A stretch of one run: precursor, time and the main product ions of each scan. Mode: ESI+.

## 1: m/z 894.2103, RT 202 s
348.0854; 14
349.0909; 2
374.0659; 4
390.0429; 9
391.0439; 2
408.0526; 100
409.0553; 19
410.0539; 5
552.0966; 17
553.0956; 6
714.1492; 13
715.1549; 4
876.2013; 5
894.2107; 32

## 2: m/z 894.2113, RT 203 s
348.0862; 16
374.0663; 5
390.0429; 13
391.0441; 3
408.0530; 100
409.0551; 21
410.0554; 6
552.0957; 16
553.0966; 6
714.1501; 12
715.1558; 4
876.1958; 4
877.2085; 2
894.2118; 23

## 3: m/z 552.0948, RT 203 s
132.0465; 7
187.9787; 6
198.9705; 10
216.9838; 7
227.0767; 11
239.0428; 9
267.0046; 7
280.0632; 6
321.0473; 7
337.1013; 7
337.1497; 6
348.0830; 22
356.0313; 6
390.0400; 100
391.0458; 22
392.0649; 6
408.0456; 10
552.0932; 29

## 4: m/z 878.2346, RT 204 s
348.0816; 3
374.0679; 5
390.0391; 3
392.0773; 21
393.0829; 4
536.1178; 100
537.1222; 29
538.1264; 5
554.1320; 3
662.1512; 3
680.1585; 9
698.1692; 77
699.1733; 25
700.1795; 4
860.2164; 14
861.2247; 7
876.1955; 2
878.2338; 64

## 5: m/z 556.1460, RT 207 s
181.0481; 3
285.1579; 3
330.1347; 3
333.1066; 3
348.0868; 49
349.0934; 13
374.0679; 22
375.0754; 4
376.0977; 3
390.0385; 3
392.0744; 100
393.0783; 25
394.0831; 6
409.0550; 3
449.5071; 3
451.9460; 3
510.3008; 3
556.1472; 32

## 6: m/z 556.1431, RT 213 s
112.0820; 7
136.0747; 8
180.0981; 7
202.0728; 12
225.0787; 8
235.0696; 9
256.9835; 7
325.9636; 7
341.1998; 11
348.0871; 31
349.0898; 17
350.0969; 8
371.1275; 8
374.0669; 31
392.0762; 100
393.0845; 11
552.1069; 8
556.1437; 46

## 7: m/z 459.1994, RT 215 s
126.0933; 7
166.0877; 37
167.0873; 7
168.1040; 8
192.1075; 7
263.1395; 6
269.2098; 7
274.0941; 31
348.0850; 100
348.1367; 7
349.0915; 11
374.0635; 41
375.0707; 18
390.0395; 42
393.0991; 10
408.0530; 49
409.0515; 12
443.1965; 6

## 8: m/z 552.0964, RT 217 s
120.0817; 5
191.1116; 5
272.1226; 3
303.1133; 4
348.0875; 79
349.0912; 5
374.0647; 100
375.0766; 6
376.1500; 4
390.0409; 20
391.0414; 4
392.0763; 76
393.0796; 5
408.0438; 10
434.0879; 9
494.1148; 12
536.1213; 5
552.0932; 11

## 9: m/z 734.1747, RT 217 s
348.0864; 17
349.0917; 3
374.0657; 10
375.0687; 2
390.0428; 100
391.0457; 22
392.0424; 5
408.0533; 32
409.0558; 7
474.0644; 3
534.0850; 20
535.0875; 5
536.0869; 2
552.0967; 16
553.0970; 6
734.1742; 36

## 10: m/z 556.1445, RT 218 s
348.0853; 39
349.0893; 11
350.0922; 4
374.0670; 67
375.0704; 10
376.0703; 2
390.0418; 4
392.0754; 68
393.0790; 19
394.0883; 2
441.1194; 2
494.1035; 3
536.1193; 3
537.1201; 2
553.3117; 2
554.1266; 14
554.3190; 2
556.1450; 100

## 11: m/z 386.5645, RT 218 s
106.0744; 31
111.0083; 30
125.0750; 34
151.0183; 29
153.0078; 77
167.0199; 43
175.0815; 43
177.0042; 41
183.0925; 37
221.0296; 71
239.0434; 92
257.0526; 100
258.0649; 34
260.1523; 31
267.1792; 40
341.0599; 44
346.0788; 37
348.0910; 53

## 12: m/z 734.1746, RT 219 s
302.0864; 3
348.0847; 40
349.0902; 11
374.0646; 40
375.0710; 8
390.0426; 100
391.0471; 27
392.0439; 9
408.0543; 91
409.0562; 27
410.0534; 6
534.0850; 16
535.0859; 5
552.0963; 33
553.1008; 15
554.1013; 3
732.1627; 4
734.1756; 54

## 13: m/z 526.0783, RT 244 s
115.0452; 6
133.0638; 6
160.1154; 5
202.0847; 8
223.0441; 5
235.1058; 6
329.0626; 8
348.0863; 56
349.0870; 14
372.0676; 8
374.0635; 39
375.0646; 9
390.0441; 100
391.0436; 34
392.0446; 13
408.0560; 9
443.5185; 6
526.0805; 24

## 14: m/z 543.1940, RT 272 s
231.9735; 6
409.2055; 7
423.1651; 8
424.2447; 6
427.2161; 100
428.2200; 36
443.1934; 10
445.0483; 7
445.2273; 89
446.2290; 33
447.2312; 9
463.2339; 42
464.2448; 13
465.2395; 8
493.6944; 7
525.1818; 66
526.1805; 25
543.1933; 83

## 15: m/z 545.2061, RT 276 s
393.2137; 22
394.2160; 6
409.1802; 6
411.2203; 52
412.2225; 13
429.2319; 67
430.2351; 12
447.2440; 39
448.2456; 12
465.2520; 22
466.2583; 7
491.1783; 14
509.1878; 32
510.1933; 5
527.1982; 100
528.2005; 29
529.1982; 10
545.2077; 37

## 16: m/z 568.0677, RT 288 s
85.0311; 5
134.1027; 4
159.1254; 4
163.1138; 4
195.0749; 4
355.2660; 9
358.0692; 100
359.0748; 20
390.0415; 5
403.2006; 5
417.2356; 6
431.1885; 5
432.3128; 4
435.2448; 5
461.8046; 5
516.2133; 4
530.2578; 4
568.0696; 83

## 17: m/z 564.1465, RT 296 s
157.0579; 4
169.0342; 3
169.1067; 3
245.0715; 3
413.3181; 5
441.0921; 3
443.3186; 4
446.1144; 5
447.1179; 6
464.1682; 4
504.2873; 4
505.1326; 52
506.1345; 15
507.1310; 5
527.1995; 3
548.8338; 4
562.1516; 6
564.1477; 100

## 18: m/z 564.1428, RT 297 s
123.0935; 4
175.9649; 4
183.0490; 4
327.8750; 4
337.2638; 6
343.1234; 4
358.0565; 6
403.9950; 4
413.3036; 5
414.3150; 5
478.9825; 4
479.5069; 4
503.2973; 4
505.1317; 58
506.1328; 24
507.1460; 4
562.1494; 9
564.1462; 100

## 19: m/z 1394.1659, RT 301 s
229.0821; 33
244.0933; 80
246.1102; 52
258.0975; 15
357.1439; 100
358.1409; 16
470.2243; 69
471.2236; 13
553.2697; 20
571.2775; 45
612.8321; 15
682.2970; 13
684.3088; 12
829.3463; 20
1286.6006; 12
1386.6770; 15
1391.3440; 12
1394.1752; 59

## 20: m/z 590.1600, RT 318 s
101.0622; 5
135.0664; 4
192.1161; 5
197.1577; 4
252.9537; 4
368.1201; 4
409.1579; 6
413.3039; 4
471.2772; 7
472.2835; 5
490.3052; 4
526.0355; 6
531.1446; 54
532.1470; 13
532.7589; 4
569.2552; 5
588.1702; 5
590.1622; 100

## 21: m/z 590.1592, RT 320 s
97.1060; 7
163.0315; 4
173.0276; 4
345.1771; 4
358.0815; 9
390.0398; 9
409.1523; 6
416.2232; 4
471.2757; 19
472.2766; 5
473.2982; 10
489.2886; 10
490.2967; 4
531.1497; 52
532.1682; 13
533.1520; 5
587.2463; 7
590.1589; 100

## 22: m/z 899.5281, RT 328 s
84.0816; 5
103.0540; 4
110.0729; 7
120.0798; 8
129.1006; 9
130.0656; 3
136.0767; 17
159.0887; 8
228.1335; 4
258.1058; 4
282.1834; 4
391.2051; 5
409.1607; 100
410.1630; 22
411.1693; 5
752.2470; 5
776.5092; 3
817.3855; 4

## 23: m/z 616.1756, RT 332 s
204.1392; 1
319.9771; 1
372.6760; 1
383.2224; 1
454.3025; 1
498.1399; 3
499.1525; 1
520.2665; 1
543.1399; 2
555.1644; 3
556.1667; 1
557.1627; 45
557.2514; 1
558.1630; 15
559.1734; 4
567.3111; 1
614.1829; 8
616.1757; 100

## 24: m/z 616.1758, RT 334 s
498.1547; 3
499.1507; 1
543.1423; 3
544.1492; 1
555.1725; 3
556.1685; 1
557.1625; 46
558.1668; 14
559.1628; 2
560.1919; 1
614.1830; 5
616.1747; 100

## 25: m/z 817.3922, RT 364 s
93.0865; 5
136.0775; 8
142.1279; 5
199.0215; 10
202.1204; 6
203.0151; 19
300.1597; 6
326.1193; 5
361.0359; 100
362.0387; 9
377.0360; 7
379.0474; 7
384.6987; 5
386.1885; 5
440.3575; 6
507.2654; 6
815.3728; 18
817.3962; 78

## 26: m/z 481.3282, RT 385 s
89.0582; 7
93.0710; 6
132.0887; 7
179.1047; 6
184.0767; 5
211.9729; 5
222.0808; 6
228.0636; 6
277.1892; 7
319.3553; 8
346.9674; 6
394.3369; 5
421.1869; 5
427.3208; 5
443.1604; 6
479.2613; 6
479.3114; 10
481.3289; 100

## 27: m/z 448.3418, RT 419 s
123.0416; 19
131.0504; 24
145.0596; 9
149.0578; 12
161.0597; 35
163.0848; 16
164.0704; 34
165.0528; 19
175.0762; 12
193.0505; 32
195.0612; 10
210.0699; 9
254.2796; 10
385.3008; 13
402.3361; 85
403.3397; 19
404.3600; 24
448.3386; 100

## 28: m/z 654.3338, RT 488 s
239.0434; 2
337.0223; 13
355.0612; 2
393.0864; 19
394.0926; 2
395.1243; 2
469.1054; 2
525.1784; 24
526.1883; 4
581.2446; 100
582.2467; 32
583.2551; 8
637.3057; 45
638.3103; 18

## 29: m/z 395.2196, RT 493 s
131.0009; 23
142.9983; 22
148.9602; 32
149.0099; 22
156.9793; 23
158.9940; 39
167.0359; 20
170.9976; 42
173.0096; 26
174.9905; 100
176.9870; 38
177.0051; 40
181.0504; 33
189.0046; 68
191.0005; 31
203.0199; 29
331.1774; 21
367.2032; 35

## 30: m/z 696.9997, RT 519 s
117.0938; 80
162.9029; 37
164.9191; 42
189.0028; 41
206.1398; 41
233.1712; 74
333.1945; 39
389.2481; 62
407.2917; 38
447.3125; 58
496.1859; 38
505.3434; 100
514.0495; 52
620.5802; 39
621.4114; 50
622.4193; 50
653.2897; 46
679.4553; 39

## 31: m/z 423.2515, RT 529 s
116.9861; 31
142.9991; 27
148.9637; 25
155.0172; 18
156.9804; 16
158.9938; 27
167.0378; 19
173.0116; 26
174.9902; 59
177.0014; 37
181.0565; 18
185.0099; 27
189.0053; 100
191.0041; 27
199.0305; 19
203.0219; 33
377.2191; 16
395.2259; 18

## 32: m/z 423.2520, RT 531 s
134.9971; 19
145.0145; 20
148.9655; 21
155.0150; 26
158.9949; 39
170.9930; 28
173.0105; 42
174.9888; 100
176.9863; 27
177.0034; 35
185.0099; 38
187.0303; 18
189.0074; 85
191.0004; 22
191.0204; 33
199.0275; 18
203.0190; 18
395.2416; 18

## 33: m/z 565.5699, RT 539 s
121.0836; 5
188.0140; 4
206.9979; 4
237.0000; 5
281.2959; 22
282.2788; 100
283.2829; 18
299.3009; 23
309.3297; 11
310.3092; 76
311.3150; 16
325.2221; 5
327.3369; 16
328.3461; 8
425.3959; 4
484.6713; 5
503.7394; 4
565.5754; 8

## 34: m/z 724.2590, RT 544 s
101.0720; 4
359.0453; 2
667.2021; 6
669.2024; 3
683.2330; 100
684.2375; 38
685.2357; 42
686.2358; 10
687.2169; 2
703.2481; 2

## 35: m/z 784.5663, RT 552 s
99.0799; 65
115.0812; 47
175.1451; 41
186.0800; 34
215.1540; 38
233.1697; 72
235.1613; 68
306.2386; 33
331.2150; 33
389.2512; 100
445.2704; 36
447.2949; 62
448.2897; 45
561.3563; 35
563.3749; 35
621.4231; 66
623.4180; 33
738.5005; 45

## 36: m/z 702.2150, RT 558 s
167.0613; 11
223.0634; 23
225.0447; 29
267.0005; 12
268.9828; 8
281.0507; 21
285.0108; 19
297.0817; 14
299.0610; 37
300.0602; 9
303.0172; 10
341.0211; 11
355.0699; 100
356.0717; 28
357.0685; 21
359.0280; 44
371.1002; 11
429.0872; 12

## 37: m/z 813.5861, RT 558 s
117.0922; 74
175.1343; 47
233.1729; 100
284.8154; 48
313.2038; 92
331.2046; 60
365.8284; 54
389.2512; 44
447.2923; 91
505.3362; 79
506.3337; 40
563.3740; 81
564.3773; 38
621.4319; 49
679.4658; 70
737.5020; 81
795.5460; 41
797.5508; 36

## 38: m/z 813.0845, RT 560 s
115.0752; 31
117.0918; 39
157.1232; 32
175.1328; 49
186.1233; 74
233.1758; 71
389.2501; 49
390.2552; 38
447.2947; 48
503.3187; 31
505.3324; 81
563.3782; 100
621.4160; 64
622.4181; 42
679.4679; 75
735.4821; 52
737.5103; 46
796.5527; 40

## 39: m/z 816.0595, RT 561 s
117.0902; 9
175.1407; 10
184.8917; 7
233.1699; 9
313.1978; 8
389.2479; 9
447.2954; 20
505.3412; 12
506.3354; 9
563.3848; 10
564.3890; 12
621.4168; 15
679.4544; 13
737.5049; 9
738.5125; 10
795.5483; 7
797.5439; 10
816.0644; 100

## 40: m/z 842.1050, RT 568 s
115.0765; 16
117.0915; 21
157.1241; 17
175.1356; 37
233.1760; 22
284.8089; 17
371.2362; 14
389.2502; 60
447.2961; 60
448.2946; 27
505.3317; 29
506.3550; 17
563.3741; 100
564.3774; 16
621.4147; 37
679.4671; 59
735.5062; 16
737.5061; 40

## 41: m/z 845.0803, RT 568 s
117.0900; 10
142.9373; 6
175.1345; 9
313.1992; 5
389.2535; 12
447.2913; 16
505.3440; 7
563.3738; 7
603.4139; 5
621.4153; 10
677.4318; 7
679.4702; 20
680.4875; 5
737.5084; 11
738.5060; 6
795.5477; 6
796.5547; 7
845.0836; 100

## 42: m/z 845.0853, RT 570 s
175.1357; 11
186.1256; 6
273.1637; 8
389.2570; 20
447.2958; 8
448.2982; 7
505.3381; 18
506.3433; 10
563.3713; 20
601.3706; 7
621.4362; 8
677.4540; 7
679.4705; 13
680.4746; 7
737.5064; 12
795.5411; 10
843.5630; 8
845.0814; 100

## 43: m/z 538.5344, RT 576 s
149.0351; 2
151.1543; 2
157.9734; 2
167.0503; 2
176.0397; 3
189.1642; 2
235.2445; 2
241.0097; 3
253.0469; 2
268.2969; 2
281.0558; 3
281.2967; 5
282.2788; 20
284.2936; 5
300.2912; 5
310.3068; 2
444.7393; 2
538.5338; 100

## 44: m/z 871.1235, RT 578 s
117.0901; 62
175.1334; 44
291.2204; 49
313.1999; 32
331.2053; 50
389.2520; 91
447.2934; 62
505.3369; 100
506.3406; 51
563.3826; 73
621.4214; 93
679.4587; 66
680.4680; 52
737.5012; 91
738.5113; 51
795.5340; 36
796.5482; 41
853.5881; 47

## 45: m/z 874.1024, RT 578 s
117.0887; 8
175.1340; 7
233.1738; 15
313.2007; 8
389.2549; 21
390.2515; 9
447.2950; 23
505.3355; 18
506.3446; 7
563.3746; 17
564.3765; 9
621.4222; 12
679.4550; 13
737.4988; 11
738.5071; 8
853.5914; 9
871.1159; 6
874.1041; 100

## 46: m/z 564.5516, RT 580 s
184.8901; 6
189.0406; 4
210.0845; 4
225.0713; 5
252.9742; 4
282.2753; 16
284.9881; 4
297.3307; 4
299.3068; 8
310.3123; 5
311.3024; 11
327.3407; 4
343.9767; 4
379.9277; 4
420.1078; 4
495.4461; 4
562.5405; 4
564.5502; 100

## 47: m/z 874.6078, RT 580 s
99.0806; 14
117.0921; 8
175.1345; 11
233.1740; 13
284.8130; 10
331.2148; 9
389.2453; 11
390.2517; 13
447.2820; 21
505.3385; 11
563.3793; 23
621.4191; 32
671.1471; 10
679.4778; 16
737.5027; 10
793.5302; 10
795.5334; 9
874.6032; 100

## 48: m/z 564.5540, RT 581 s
137.0979; 3
184.8902; 3
188.0728; 3
251.1201; 3
262.2558; 3
282.2394; 3
282.2809; 10
283.2880; 6
299.3041; 3
309.3271; 3
310.3157; 15
312.3298; 3
347.0023; 3
347.0480; 3
366.9879; 3
407.2278; 3
562.5518; 3
564.5524; 100

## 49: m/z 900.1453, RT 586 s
117.0935; 44
175.1323; 45
273.1801; 27
291.2172; 26
389.2430; 68
447.2887; 44
505.3342; 51
561.3738; 28
563.3769; 54
564.5004; 27
621.4185; 64
622.4119; 31
679.4639; 100
680.4525; 38
737.5024; 72
795.5496; 57
796.5350; 36
853.6071; 46

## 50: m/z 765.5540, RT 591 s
117.0938; 78
175.1327; 88
233.1736; 57
438.7885; 50
447.2900; 90
467.3100; 67
496.3272; 77
505.3316; 52
525.3528; 62
532.0284; 54
554.3716; 49
554.8725; 51
563.3774; 80
583.3922; 86
621.4195; 68
670.4613; 54
679.4596; 73
737.5098; 100

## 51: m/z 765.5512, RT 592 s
117.0928; 62
175.1340; 89
233.1765; 100
371.2423; 70
389.2550; 76
438.2865; 85
447.2939; 90
496.3361; 73
505.3371; 94
554.3738; 68
554.8764; 64
563.3757; 68
583.3956; 60
583.9026; 62
621.4274; 72
670.4525; 92
679.4555; 75
737.5086; 72

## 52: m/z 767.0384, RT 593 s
117.0906; 42
175.1353; 100
186.1242; 43
233.1755; 57
438.2920; 68
447.2919; 60
496.3245; 49
505.3372; 75
525.3496; 66
563.3768; 63
612.4195; 49
612.9105; 44
621.4166; 48
670.4602; 41
679.4597; 68
699.9789; 41
728.5081; 44
737.5095; 89

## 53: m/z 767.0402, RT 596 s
117.0947; 56
175.1321; 98
233.1736; 68
389.2490; 88
438.2880; 59
447.2913; 55
467.3092; 81
496.3319; 83
496.8342; 85
505.3364; 100
525.3494; 65
525.8588; 63
554.3707; 78
563.3741; 62
621.4112; 62
641.4374; 73
679.4682; 83
737.5080; 91

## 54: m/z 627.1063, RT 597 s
331.2107; 19
389.2480; 100
429.2838; 24
438.2838; 60
438.7841; 31
447.2918; 74
505.3307; 54
506.3402; 29
524.3409; 21
554.3624; 19
561.3633; 28
563.3859; 43
564.3728; 48
603.4166; 23
621.4065; 40
622.4236; 24
624.0325; 27
625.0370; 19

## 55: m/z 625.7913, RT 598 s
87.0442; 7
175.1324; 8
313.1918; 7
331.2080; 9
380.2461; 9
389.2497; 11
409.2638; 17
447.2995; 12
467.3089; 10
505.3350; 19
540.0135; 10
541.0085; 7
559.0215; 8
563.3806; 11
564.3807; 9
622.0313; 47
623.0336; 100
624.0334; 21

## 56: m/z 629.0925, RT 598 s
176.0641; 19
313.1982; 13
331.2055; 11
342.2243; 9
380.2407; 12
389.2524; 31
409.2621; 23
429.2811; 15
447.2888; 20
467.3110; 15
496.3323; 13
497.3291; 15
505.3338; 16
545.3687; 11
554.3763; 10
563.3726; 18
621.4245; 51
629.0918; 100

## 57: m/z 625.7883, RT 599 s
233.1744; 10
331.2131; 12
389.2570; 27
409.2624; 9
438.2843; 9
447.2924; 16
477.9851; 22
478.9832; 10
505.3360; 19
540.0141; 10
541.0098; 11
559.0325; 11
563.3737; 21
621.4127; 17
622.0335; 38
622.4227; 13
623.0347; 100
624.0375; 25

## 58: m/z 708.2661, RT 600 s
317.0401; 4
433.1206; 3
651.2095; 6
652.2143; 4
653.2062; 4
667.2379; 100
667.7371; 5
668.2421; 33
668.7401; 4
669.2368; 46
669.7515; 3
670.2386; 13
671.2150; 5
685.2469; 6
686.2592; 2
687.2502; 4
687.2944; 2
708.2589; 3

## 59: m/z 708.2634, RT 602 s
333.0652; 4
433.1201; 6
471.3437; 4
595.1458; 3
611.1791; 6
651.2071; 10
652.2097; 3
653.2103; 7
667.2404; 100
667.7427; 5
668.2397; 38
668.7377; 6
669.2340; 48
670.2338; 11
685.2495; 9
686.2421; 4
687.2478; 5
708.2617; 3

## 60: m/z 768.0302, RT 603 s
175.1330; 33
233.1738; 33
389.2506; 29
409.2695; 44
447.2931; 40
467.3074; 25
496.3342; 27
505.3399; 35
525.3477; 29
525.8517; 36
554.3768; 40
563.3804; 39
583.3890; 43
621.4171; 25
641.4365; 33
670.9572; 26
737.5029; 38
768.0271; 100

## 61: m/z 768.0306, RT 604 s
175.1312; 28
233.1755; 25
409.2640; 35
447.2946; 28
467.3116; 29
496.8295; 32
505.3307; 30
525.3506; 24
554.3723; 28
554.8798; 39
583.3902; 31
612.4160; 32
621.4182; 33
641.4353; 42
670.4545; 37
679.4643; 25
737.4973; 27
768.0292; 100

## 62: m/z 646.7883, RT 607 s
175.1344; 24
313.1982; 21
331.2168; 33
351.2212; 24
371.2433; 37
389.2512; 78
409.2680; 36
438.2852; 27
447.2939; 100
458.3159; 27
467.3110; 42
467.8051; 25
505.3333; 48
506.3473; 26
563.3751; 40
578.5108; 20
611.4135; 20
621.4178; 62

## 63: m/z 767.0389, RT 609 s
117.0909; 73
389.2526; 80
438.2903; 68
447.2910; 64
496.3307; 74
505.3376; 71
525.3499; 60
525.8539; 58
554.3710; 91
554.8749; 66
563.3773; 61
583.3967; 63
612.4132; 57
621.4211; 70
641.4318; 67
670.4539; 62
679.4587; 100
737.5053; 81

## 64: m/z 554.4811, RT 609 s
101.0639; 6
149.1335; 6
182.8957; 4
184.8916; 5
218.9251; 5
237.2243; 13
252.2683; 16
264.2690; 100
265.0306; 6
265.2682; 29
282.2793; 33
283.2825; 6
284.3018; 7
300.2890; 8
312.2522; 17
326.2710; 5
520.4993; 5
551.3426; 7

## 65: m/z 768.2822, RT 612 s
233.1731; 41
380.2436; 37
438.2948; 43
447.2938; 53
496.3283; 66
505.3405; 46
525.3505; 59
525.8558; 36
563.3785; 50
583.3965; 68
612.4143; 55
641.4366; 71
641.9408; 42
670.4559; 36
679.4684; 39
699.9832; 36
737.5091; 54
768.2868; 100

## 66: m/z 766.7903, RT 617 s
117.0910; 57
175.1335; 77
186.1235; 50
389.2506; 44
438.2873; 34
447.2943; 100
467.3110; 64
467.8145; 35
496.3309; 53
505.3374; 64
554.3724; 48
554.8734; 35
563.3826; 52
583.3940; 57
612.9194; 35
621.4233; 59
679.4587; 58
737.5087; 61

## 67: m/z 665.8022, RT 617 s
87.0448; 31
117.0926; 43
136.0615; 43
175.1322; 39
186.1234; 49
233.1743; 36
313.1995; 29
380.2462; 30
389.2512; 53
410.2827; 33
438.2872; 57
447.2941; 100
505.3354; 98
506.3406; 41
563.3808; 44
564.3761; 30
621.4218; 62
622.4197; 36

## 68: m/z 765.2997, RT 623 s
117.0903; 45
175.1350; 74
233.1754; 100
389.2548; 57
409.2671; 50
438.2872; 47
447.2945; 73
467.3069; 60
496.3261; 63
496.8302; 49
505.3380; 70
525.3508; 46
554.3691; 50
583.3926; 65
583.8964; 48
621.4169; 65
679.4643; 91
737.5026; 63

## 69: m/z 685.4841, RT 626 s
117.0912; 32
175.1303; 32
233.1781; 25
282.2822; 34
284.8136; 28
380.2422; 39
389.2563; 26
390.2470; 32
438.2905; 33
447.2894; 94
448.2924; 35
467.3079; 33
496.3344; 40
505.3354; 57
563.3765; 74
621.4108; 100
679.4573; 59
680.4633; 52

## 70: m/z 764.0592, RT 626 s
115.0770; 42
117.0903; 100
175.1329; 74
233.1762; 67
389.2511; 49
438.2866; 44
447.2944; 58
496.3308; 57
496.8305; 39
505.3343; 92
525.3551; 47
554.3661; 58
563.3759; 62
612.4136; 70
621.4173; 48
670.4506; 45
679.4574; 49
737.5032; 41

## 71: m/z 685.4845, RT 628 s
87.0474; 23
117.0921; 27
233.1782; 25
331.2100; 25
351.2220; 32
380.2434; 36
389.2512; 78
409.7725; 28
447.2931; 79
467.3157; 28
467.8162; 26
505.3335; 81
554.8630; 24
563.3828; 64
621.4247; 60
622.4305; 31
661.4521; 21
679.4602; 100

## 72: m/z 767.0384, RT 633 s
117.0905; 60
380.2473; 47
389.2507; 70
438.2862; 58
447.2958; 93
496.3315; 64
496.8335; 57
554.3758; 84
554.8716; 44
563.3792; 70
583.3932; 100
612.4114; 70
621.4183; 59
641.4385; 46
679.4612; 59
699.4795; 53
728.4974; 50
737.5010; 85

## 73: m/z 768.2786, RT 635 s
117.0912; 58
233.1744; 76
389.2531; 68
409.2634; 62
438.2839; 68
447.2867; 57
467.3069; 62
496.3315; 56
525.3561; 82
554.3694; 56
563.3754; 55
583.3919; 59
641.4310; 57
641.9329; 53
699.4828; 56
737.5071; 98
738.5049; 49
768.2751; 100

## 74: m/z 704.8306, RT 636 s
157.1017; 33
157.1179; 33
215.1498; 39
371.7453; 40
380.2469; 33
387.2329; 34
447.2945; 50
466.8026; 34
496.3443; 46
505.3368; 70
554.3683; 43
563.3779; 92
603.4142; 38
607.3906; 39
619.4103; 33
621.4297; 40
679.4561; 100
680.4648; 65

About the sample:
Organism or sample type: Mus musculus
Instrument: impact
Health: healthy
Extract: methanol-water (1:1)
Material: caecum tissue
Method: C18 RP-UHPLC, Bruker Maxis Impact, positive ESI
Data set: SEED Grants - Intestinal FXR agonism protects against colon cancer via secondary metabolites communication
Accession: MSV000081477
